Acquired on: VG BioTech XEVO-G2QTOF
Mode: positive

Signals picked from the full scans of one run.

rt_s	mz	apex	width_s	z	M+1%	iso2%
279	636.305	8.3e2	3	1	32	-
279	1230.658	7.6e2	2	1	80	-
280	1064.491	1.9e3	2	1	61	-
280	119.085	9.3e2	2	-	-	-
280	608.229	8.5e2	1	1	43	-
280	993.422	6.1e2	1	-	-	-
280	1056.514	6.1e2	1	-	-	-
280	636.292	5.9e2	2	-	-	-
280	505.204	2.0e3	3	-	-	-
280	1090.014	6.2e2	1	-	-	-
280	606.373	1.3e3	2	-	-	-
280	389.285	1.1e3	3	-	-	-
280	1215.549	1.1e3	0	-	-	-
280	467.243	7.7e2	2	-	-	-
280	1245.744	6.6e2	1	1	85	-
280	769.323	1.9e3	3	-	-	-
280	587.359	1.5e3	4	-	-	-
280	569.346	8.1e2	2	1	50	-
280	1215.581	8.0e2	1	-	-	-
280	193.160	6.5e2	3	-	-	-
280	293.230	5.9e2	2	-	-	-
280	426.308	2.0e3	4	-	-	-
280	767.421	1.7e3	2	1	43	-
280	330.253	9.4e2	1	-	-	-
280	587.353	1.5e3	1	-	-	-
280	770.324	8.7e2	1	-	-	-
280	1409.687	7.0e2	1	1	117	-
280	768.435	6.5e2	1	-	-	-
280	175.148	1.8e3	3	-	-	-
280	271.202	7.0e2	1	-	-	-
280	461.324	6.3e2	3	-	-	-
280	1064.477	1.0e3	1	-	-	-
280	339.110	8.8e2	1	-	-	-
281	1408.709	1.9e3	3	1	77	-
281	1390.702	7.6e2	1	-	-	-
281	235.169	7.0e2	3	-	-	-
281	305.247	7.8e2	4	-	-	-
281	553.298	6.5e2	3	-	-	-
281	607.277	6.2e2	2	-	-	-
281	783.414	2.0e3	3	-	-	-
281	325.112	1.6e3	4	-	-	-
281	251.174	1.1e3	3	-	-	-
281	460.306	7.5e2	1	-	-	-
281	291.211	7.0e2	2	-	-	-
281	596.315	6.2e2	1	-	-	-
281	323.260	6.0e2	1	-	-	-
281	346.245	1.6e3	3	-	-	-
281	281.226	1.0e3	2	-	-	-
281	606.364	9.7e2	2	-	-	-
281	929.442	5.7e2	3	-	-	-
281	621.363	1.8e3	2	1	28	-
281	299.236	1.8e3	3	-	-	-
281	585.342	1.5e3	3	1	29	-
281	765.410	1.1e3	3	-	-	-
281	767.434	6.8e2	2	-	-	-
281	173.152	6.6e2	3	-	-	-
281	554.253	5.8e2	2	-	-	-
282	784.421	1.1e3	2	-	-	-
282	365.143	6.7e2	3	-	-	-
282	251.179	1.4e3	3	-	-	-
282	533.218	1.3e3	2	1	27	-
283	203.180	1.3e3	3	-	-	-
283	626.295	1.2e3	3	-	-	-
283	316.211	1.2e3	2	1	33	-
283	594.303	9.7e2	1	-	-	-
283	269.189	9.1e2	3	-	-	-
283	469.258	8.0e2	4	1	48	-
283	271.206	5.9e2	3	-	-	-
283	239.201	1.5e3	3	-	-	-
283	461.239	1.1e3	3	-	-	-
283	325.110	9.6e2	1	-	-	-
283	567.223	7.0e2	2	-	-	-
283	765.403	6.0e2	1	-	-	-
283	221.190	1.2e3	3	-	-	-
283	303.233	1.2e3	3	-	-	-
283	621.368	1.2e3	1	-	-	-
283	533.225	1.1e3	1	1	37	-
283	285.221	8.0e2	4	-	-	-
283	453.265	7.3e2	1	-	-	-
283	756.338	6.0e2	1	-	-	-
283	585.238	5.8e2	1	-	-	-
283	424.295	1.5e3	1	-	-	-
283	650.285	7.7e2	1	-	-	-
283	755.318	1.0e3	1	1	55	-
283	407.260	8.1e2	1	-	-	-
283	572.274	8.1e2	1	-	-	-
283	311.234	6.3e2	1	-	-	-
283	594.314	9.6e2	1	-	-	-
283	461.247	6.9e2	1	-	-	-
283	735.320	6.8e2	3	1	64	-
284	567.238	1.4e3	4	-	-	-
284	207.066	6.9e2	2	-	-	-
284	588.261	5.7e2	3	-	-	-
284	496.165	1.2e3	1	-	-	-
284	1097.475	7.5e2	1	-	-	-
284	350.155	5.7e2	1	-	-	-
284	137.096	1.9e3	3	-	-	-
284	1096.502	1.2e3	1	-	-	-
284	1064.485	1.1e3	2	1	59	-
284	914.422	9.7e2	1	-	-	-
284	147.117	7.3e2	4	-	-	-
284	335.115	6.9e2	1	-	-	-
285	738.344	1.2e3	1	-	-	-
285	1067.506	6.2e2	1	-	-	-
285	1096.476	1.7e3	2	1	55	35
285	149.132	7.7e2	5	-	-	-
285	914.406	6.4e2	1	1	52	-
285	951.366	7.0e2	1	-	-	-
285	567.225	6.1e2	1	-	-	-
285	173.133	1.0e3	3	-	-	-
285	1064.501	8.5e2	1	-	-	-
285	914.394	7.5e2	1	-	-	-
285	737.328	1.7e3	1	-	-	-
285	1066.506	2.0e3	3	1	51	-
285	642.289	1.5e3	1	-	-	-
285	809.440	8.3e2	1	-	-	-
285	1097.474	7.2e2	1	-	-	-
286	989.502	1.9e3	1	-	-	-
286	441.210	7.6e2	1	-	-	-
286	622.271	5.7e2	2	-	-	-
286	407.296	1.9e3	3	-	-	-
286	913.403	9.0e2	1	-	-	-
286	607.282	8.2e2	1	-	-	-
286	626.298	1.6e3	3	-	-	-
286	231.051	6.3e2	2	-	-	-
286	1080.474	1.1e3	2	1	61	-
286	594.311	9.1e2	1	-	-	-
286	443.316	1.7e3	2	1	30	-
286	329.248	1.6e3	3	-	-	-
286	210.155	9.9e2	1	-	-	-
286	1067.524	7.0e2	1	-	-	-
286	612.318	6.6e2	1	-	-	-
286	783.385	7.5e2	3	-	-	-
286	806.466	7.1e2	1	-	-	-
286	642.272	6.7e2	1	-	-	-
286	503.282	6.1e2	1	-	-	-
286	641.292	1.2e3	1	-	-	-
286	1066.478	6.1e2	1	-	-	-
287	407.293	1.9e3	1	1	32	-
287	971.487	1.4e3	3	-	-	-
287	311.237	1.2e3	3	-	-	-
287	487.276	1.0e3	1	-	-	-
287	882.318	9.6e2	3	-	-	-
287	989.495	2.0e3	2	1	50	-
287	241.203	9.5e2	3	-	-	-
287	213.185	8.3e2	7	-	-	-
287	453.264	1.4e3	3	-	-	-
287	827.444	1.0e3	2	-	-	-
287	487.268	9.6e2	4	1	51	-
287	781.366	6.1e2	2	1	51	-
287	569.235	8.5e2	2	-	-	-
287	187.096	7.1e2	2	-	-	-
287	471.275	1.3e3	3	1	34	-
287	809.434	9.0e2	2	-	-	-
287	151.075	7.5e2	3	-	-	-
287	627.285	6.4e2	1	-	-	-
287	501.233	1.7e3	2	-	-	-
287	483.307	7.7e2	3	1	43	-
287	645.361	5.8e2	1	-	-	-
287	1225.618	9.7e2	2	1	59	-
287	460.311	8.2e2	1	-	-	-
287	489.285	7.8e2	2	-	-	-
287	325.114	6.8e2	4	-	-	-
287	990.507	6.7e2	2	-	-	-
287	785.445	6.2e2	3	-	-	-
287	574.275	5.8e2	1	-	-	-
288	627.297	6.9e2	1	-	-	-
288	569.259	6.1e2	1	-	-	-
288	197.117	9.3e2	3	-	-	-
288	123.117	6.0e2	3	-	-	-
288	572.267	1.3e3	3	1	56	-
288	1333.513	8.4e2	2	-	-	-
288	460.315	7.8e2	5	1	38	-
288	255.209	5.9e2	2	-	-	-
288	210.157	9.8e2	3	-	-	-
288	406.207	6.7e2	2	-	-	-
288	151.111	5.7e2	1	-	-	-
288	215.128	1.4e3	3	-	-	-
288	247.169	7.6e2	2	-	-	-
288	395.330	6.5e2	2	-	-	-
288	621.364	6.2e2	2	-	-	-
288	988.474	7.9e2	1	-	-	-
288	1333.183	7.6e2	3	-	-	-
289	406.278	6.4e2	1	-	-	-
289	299.239	6.2e2	1	-	-	-
289	1151.570	6.0e2	1	-	-	-
289	424.298	9.4e2	1	-	-	-
289	300.168	6.5e2	1	-	-	-
289	449.230	6.0e2	3	-	-	-
289	329.247	8.2e2	1	-	-	-
289	807.439	6.2e2	1	-	-	-
289	1126.544	5.8e2	1	-	-	-
289	406.283	7.8e2	2	-	-	-
289	404.190	7.7e2	3	-	-	-
289	406.202	5.8e2	1	-	-	-
289	1152.462	1.1e3	2	-	-	-
289	645.364	1.0e3	4	-	-	-
289	1000.457	9.9e2	1	1	56	-
289	123.080	7.4e2	4	-	-	-
289	122.026	1.3e3	3	-	-	-
